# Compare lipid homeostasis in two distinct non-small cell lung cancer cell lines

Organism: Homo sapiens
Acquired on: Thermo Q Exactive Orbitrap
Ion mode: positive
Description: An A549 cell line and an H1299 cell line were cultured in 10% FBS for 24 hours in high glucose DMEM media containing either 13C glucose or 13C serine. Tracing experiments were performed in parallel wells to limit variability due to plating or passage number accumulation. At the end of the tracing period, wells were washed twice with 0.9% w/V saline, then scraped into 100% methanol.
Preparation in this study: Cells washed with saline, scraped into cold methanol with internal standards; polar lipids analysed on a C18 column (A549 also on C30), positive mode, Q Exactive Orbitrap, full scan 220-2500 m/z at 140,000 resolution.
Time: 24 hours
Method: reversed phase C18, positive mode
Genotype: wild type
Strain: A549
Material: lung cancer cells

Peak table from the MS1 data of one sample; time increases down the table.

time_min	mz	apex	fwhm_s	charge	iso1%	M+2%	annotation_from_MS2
12.76	746.5689	1.5e8	6	1	48	21
12.76	702.3195	6.6e7	6	1	33	8
12.76	798.6490	3.8e7	6	-	-	-
12.76	768.5506	3.3e7	7	1	45	-
12.76	756.6020	9.9e6	6	-	-	-
12.76	758.6104	9.6e6	6	-	-	-
12.76	823.6404	9.4e6	9	1	71	79
12.76	755.5989	9.2e6	6	-	-	-
12.76	820.6293	7.7e6	7	-	-	-
12.76	822.6369	7.3e6	9	-	-	-
12.76	281.0507	6.4e6	334	-	-	-
12.76	809.6876	5.3e6	7	1	53	-
12.78	788.6158	2.6e8	6	1	50	32	C44H87NO8P+
12.78	791.6254	2.0e8	6	1	48	44
12.78	801.6589	5.0e7	6	1	69	85
12.78	799.6531	4.6e7	6	-	-	-
12.78	810.5969	4.4e7	8	1	50	-
12.78	800.6559	4.0e7	6	-	-	-
12.78	813.6072	3.6e7	8	1	51	47
12.78	797.6467	3.3e7	6	-	-	-
12.78	796.6447	2.7e7	6	-	-	-
12.78	805.6720	2.5e7	6	1	46	43
12.78	816.6175	8.7e6	7	1	66	-
12.78	821.6344	8.4e6	8	-	-	-
12.78	778.5760	6.5e6	6	1	52	-
12.78	827.6557	4.1e6	9	1	47	-
12.79	819.6280	6.7e6	6	-	-	-
12.79	818.6266	5.4e6	6	-	-	-
12.81	811.6653	2.4e7	7	1	53	33
12.81	796.5850	6.1e6	7	1	51	36
12.81	799.5916	3.7e6	7	1	38	-
12.81	716.5581	3.4e6	7	1	48	-	C40H78NO7P [M+H]+
12.82	833.6487	6.4e6	8	1	56	37	C47H91N2O6P [M+Na]+
12.82	815.6801	4.0e6	7	1	46	46
12.83	838.6289	6.0e6	23	-	-	-
12.87	772.5859	9.0e6	9	1	49	36
12.87	775.5954	6.8e6	8	1	43	67
12.89	839.6250	7.9e6	9	1	51	71
12.90	814.6322	3.3e7	10	1	51	37	PC 38:2, C46H88NO8P [M+H]+
12.90	817.6420	2.4e7	10	1	51	66
